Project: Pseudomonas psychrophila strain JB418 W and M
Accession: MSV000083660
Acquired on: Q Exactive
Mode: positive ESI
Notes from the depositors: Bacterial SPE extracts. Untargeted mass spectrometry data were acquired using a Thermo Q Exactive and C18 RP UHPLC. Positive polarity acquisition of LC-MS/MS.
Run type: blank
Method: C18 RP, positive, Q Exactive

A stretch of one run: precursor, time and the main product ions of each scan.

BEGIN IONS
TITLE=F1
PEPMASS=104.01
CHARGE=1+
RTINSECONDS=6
53.10 1
56.97 2
58.07 6
60.99 15
62.93 3
79.00 27
84.37 1
84.96 7
88.96 1
89.70 1
97.01 100
99.00 11
99.01 1
101.52 1
104.01 3
104.05 2
END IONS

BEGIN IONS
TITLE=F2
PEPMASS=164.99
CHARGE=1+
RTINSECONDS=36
50.38 5
50.47 5
51.60 6
52.24 6
72.53 6
80.95 15
92.15 6
116.97 13
131.97 7
139.98 15
141.98 100
142.03 8
142.98 8
148.09 9
156.96 7
END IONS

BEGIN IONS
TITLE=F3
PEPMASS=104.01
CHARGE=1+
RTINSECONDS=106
56.97 3
58.04 1
58.07 5
60.99 14
62.93 2
79.00 24
80.08 1
80.99 2
84.96 5
97.01 100
99.00 11
104.01 1
END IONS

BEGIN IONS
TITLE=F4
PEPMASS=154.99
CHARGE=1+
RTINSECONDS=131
72.94 56
90.95 20
108.96 2
113.96 100
114.96 1
131.97 36
154.99 1
END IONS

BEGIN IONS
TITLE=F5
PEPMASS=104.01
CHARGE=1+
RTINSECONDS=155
56.97 1
58.07 5
60.99 13
62.93 3
79.00 27
80.99 2
84.96 4
97.01 100
99.00 11
END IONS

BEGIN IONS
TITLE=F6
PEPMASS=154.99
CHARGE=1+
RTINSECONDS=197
72.94 54
90.95 21
108.96 3
113.96 100
114.97 1
131.97 37
154.99 2
END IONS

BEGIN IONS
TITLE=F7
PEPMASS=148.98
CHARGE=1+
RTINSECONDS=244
53.41 6
53.87 5
67.94 8
71.93 14
83.59 6
89.94 49
90.90 11
99.00 8
100.82 5
102.81 6
105.03 20
107.95 39
121.03 13
121.10 8
122.02 15
124.02 22
125.02 17
125.96 45
126.97 7
130.03 26
130.97 52
131.03 8
148.98 100
149.02 29
149.06 22
149.08 23
END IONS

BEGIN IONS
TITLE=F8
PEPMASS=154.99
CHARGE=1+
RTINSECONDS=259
72.94 65
90.95 20
108.96 2
113.96 100
114.97 1
131.97 35
154.99 1
END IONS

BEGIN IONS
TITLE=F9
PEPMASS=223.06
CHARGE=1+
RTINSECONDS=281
52.98 30
59.40 30
60.50 29
66.13 37
94.50 39
117.25 37
121.07 33
136.70 43
141.32 35
153.16 33
163.08 31
176.98 81
200.00 71
223.06 77
223.09 100
223.13 49
END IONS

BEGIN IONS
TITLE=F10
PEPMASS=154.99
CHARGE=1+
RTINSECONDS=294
72.94 56
90.95 22
108.96 3
113.96 100
114.97 1
131.97 38
154.99 2
END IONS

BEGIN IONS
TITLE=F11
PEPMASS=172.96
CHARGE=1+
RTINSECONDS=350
66.80 3
71.93 6
72.94 5
89.94 19
90.90 12
98.61 4
99.00 9
99.42 4
100.02 9
104.01 5
107.95 15
118.04 5
122.02 64
125.96 21
130.37 4
130.97 35
131.93 11
132.00 24
140.61 5
148.98 100
149.94 27
149.98 4
150.01 96
150.97 5
173.08 29
END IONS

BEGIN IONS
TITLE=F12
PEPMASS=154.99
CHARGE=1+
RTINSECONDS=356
72.94 56
90.95 20
108.96 2
113.96 100
114.97 1
131.97 36
154.99 2
END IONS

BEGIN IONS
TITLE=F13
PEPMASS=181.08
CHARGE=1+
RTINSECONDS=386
56.97 49
57.13 5
57.36 7
63.24 6
72.94 8
79.50 8
97.99 22
111.97 8
113.96 15
116.00 15
116.97 100
123.04 47
123.08 11
131.98 13
134.01 12
139.42 7
139.99 22
140.07 18
144.70 8
181.08 21
END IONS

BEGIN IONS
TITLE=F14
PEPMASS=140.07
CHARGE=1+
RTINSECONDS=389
56.94 4
56.97 42
57.94 6
58.96 2
72.94 4
74.10 57
83.91 1
90.95 2
91.87 1
93.97 1
96.08 2
97.07 1
97.99 5
98.96 3
98.98 1
113.96 7
114.09 6
116.00 1
116.97 32
121.27 1
126.97 1
131.97 3
135.63 1
140.07 100
140.09 6
END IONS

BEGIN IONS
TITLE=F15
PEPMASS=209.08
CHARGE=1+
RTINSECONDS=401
56.16 6
60.95 5
69.05 6
83.09 6
83.99 7
84.96 100
102.97 9
114.02 7
117.96 18
125.99 20
136.07 8
144.00 16
149.06 16
209.08 20
END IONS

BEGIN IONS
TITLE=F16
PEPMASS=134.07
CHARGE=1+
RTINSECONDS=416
51.88 3
53.15 4
61.08 3
67.62 4
92.90 5
101.68 4
107.06 4
110.03 4
134.07 100
134.10 4
END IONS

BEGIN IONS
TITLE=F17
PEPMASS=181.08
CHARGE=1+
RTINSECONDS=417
51.88 3
56.97 54
57.94 5
72.94 4
74.10 4
84.28 3
84.33 4
97.99 22
98.35 3
98.96 5
105.84 4
106.55 4
113.96 10
116.00 15
116.97 100
123.04 20
123.08 10
131.97 9
134.01 6
139.99 35
140.07 12
148.96 6
156.69 4
157.02 4
161.60 4
170.95 4
181.08 13
END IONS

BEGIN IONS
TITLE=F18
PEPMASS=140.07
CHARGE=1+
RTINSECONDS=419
56.94 3
56.97 37
57.94 9
58.96 2
72.94 5
74.10 62
75.10 1
78.83 1
90.95 2
91.10 1
95.09 1
97.06 2
97.99 2
98.96 4
98.98 2
107.84 1
113.96 7
114.09 8
114.97 1
116.00 2
116.97 52
117.97 3
131.97 2
139.99 2
140.07 100
140.09 8
END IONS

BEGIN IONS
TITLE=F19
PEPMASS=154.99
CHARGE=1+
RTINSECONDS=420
72.94 60
90.95 21
108.96 2
113.96 100
114.97 2
131.97 36
154.99 1
END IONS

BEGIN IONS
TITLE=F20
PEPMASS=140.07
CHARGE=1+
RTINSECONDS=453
51.98 1
56.94 3
56.97 31
57.01 1
57.94 15
58.96 1
72.94 3
74.10 47
80.86 2
82.29 1
84.42 1
97.99 1
98.96 9
98.98 2
113.96 4
114.09 5
116.97 100
117.97 2
118.97 1
121.10 1
126.97 1
129.61 1
131.97 2
139.99 4
140.07 79
140.09 10
140.14 1
END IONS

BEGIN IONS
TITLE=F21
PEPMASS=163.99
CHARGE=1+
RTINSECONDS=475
55.18 2
55.93 2
56.09 2
65.27 2
65.82 1
71.93 4
72.94 36
74.67 2
89.94 2
90.95 13
99.95 2
100.02 12
107.06 3
113.96 100
114.97 2
118.04 2
122.07 2
123.08 2
131.97 41
133.95 3
164.06 2
164.08 3
164.09 14
164.12 5
END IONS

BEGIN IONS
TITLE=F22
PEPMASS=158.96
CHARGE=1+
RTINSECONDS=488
55.94 3
68.90 3
69.54 3
71.60 3
76.93 3
76.93 14
85.58 3
90.98 100
91.87 3
117.96 30
126.90 4
135.97 7
143.62 3
159.07 12
159.09 4
159.12 7
END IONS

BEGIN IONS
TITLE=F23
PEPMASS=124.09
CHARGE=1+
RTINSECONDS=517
67.05 1
81.07 1
83.06 6
84.04 1
84.06 1
95.09 1
107.06 2
116.97 2
124.09 100
END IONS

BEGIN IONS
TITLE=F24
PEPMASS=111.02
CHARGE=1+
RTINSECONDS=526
52.65 1
55.05 4
58.75 1
68.05 2
69.05 10
70.04 4
70.07 4
72.94 1
78.00 4
83.06 5
84.06 3
84.08 2
87.00 26
87.51 2
88.00 9
88.50 2
88.70 1
89.00 3
91.05 2
93.05 3
93.07 4
94.03 2
94.04 2
96.01 5
96.53 1
97.01 3
111.06 16
111.07 100
111.08 15
111.09 32
END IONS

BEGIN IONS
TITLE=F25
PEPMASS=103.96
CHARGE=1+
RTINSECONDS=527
58.07 12
60.08 15
62.93 100
66.92 6
73.19 5
74.89 5
74.89 6
104.11 97
END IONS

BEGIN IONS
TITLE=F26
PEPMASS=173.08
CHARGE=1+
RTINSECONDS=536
53.21 7
56.10 5
56.72 6
59.76 6
65.24 7
105.05 7
149.94 11
173.08 100
173.11 10
END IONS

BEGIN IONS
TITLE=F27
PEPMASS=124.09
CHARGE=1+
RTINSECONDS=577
67.05 1
80.05 1
81.07 1
83.06 5
84.04 1
84.06 1
107.06 2
108.06 1
124.09 100
END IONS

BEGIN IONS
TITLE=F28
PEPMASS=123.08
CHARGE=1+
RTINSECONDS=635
67.05 2
79.05 1
81.07 5
81.84 1
83.06 2
95.09 3
123.08 100
123.09 30
123.12 3
END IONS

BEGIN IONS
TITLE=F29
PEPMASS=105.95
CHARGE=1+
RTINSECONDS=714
55.07 2
55.50 2
56.97 4
58.86 2
60.99 11
62.93 5
63.93 4
64.93 100
65.03 3
65.94 5
66.03 3
79.00 13
84.01 2
97.01 57
99.00 8
99.79 2
106.07 8
END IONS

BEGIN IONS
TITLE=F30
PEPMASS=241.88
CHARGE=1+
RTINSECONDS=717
63.91 5
68.86 5
70.97 5
72.94 14
84.96 9
113.96 11
184.61 6
190.87 25
201.39 6
206.87 14
207.89 6
208.88 100
213.89 14
218.87 11
224.88 19
226.89 9
231.90 60
236.88 39
END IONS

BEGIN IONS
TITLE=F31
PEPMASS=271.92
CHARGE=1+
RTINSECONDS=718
52.54 3
75.44 3
76.43 3
84.96 100
102.97 12
108.66 3
126.30 3
164.92 5
174.90 67
191.92 3
192.91 94
202.90 7
210.92 31
220.89 6
220.91 41
224.94 4
230.14 8
230.89 6
238.92 19
248.88 5
248.90 63
254.17 3
254.25 6
254.60 3
266.91 34
272.15 4
END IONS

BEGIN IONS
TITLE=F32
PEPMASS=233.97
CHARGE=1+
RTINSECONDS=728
54.03 6
56.78 5
71.65 6
79.87 7
84.96 54
103.87 7
114.01 7
141.61 6
181.51 7
187.78 8
188.92 7
193.93 11
196.91 11
202.88 7
210.95 100
222.15 8
228.96 38
END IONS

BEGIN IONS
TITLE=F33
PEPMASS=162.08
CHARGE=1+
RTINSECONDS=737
55.94 5
71.93 3
72.94 31
80.95 3
89.94 2
90.95 17
99.95 3
105.93 2
107.95 1
108.96 2
113.96 100
114.97 3
115.94 3
116.97 3
118.94 1
123.07 1
123.95 1
125.96 1
131.97 36
133.95 4
135.95 2
139.98 2
140.98 2
141.98 19
142.03 2
154.99 1
END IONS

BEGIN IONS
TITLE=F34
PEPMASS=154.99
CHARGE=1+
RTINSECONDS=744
72.94 50
90.95 22
108.96 3
113.96 100
114.97 1
131.97 36
154.99 1
END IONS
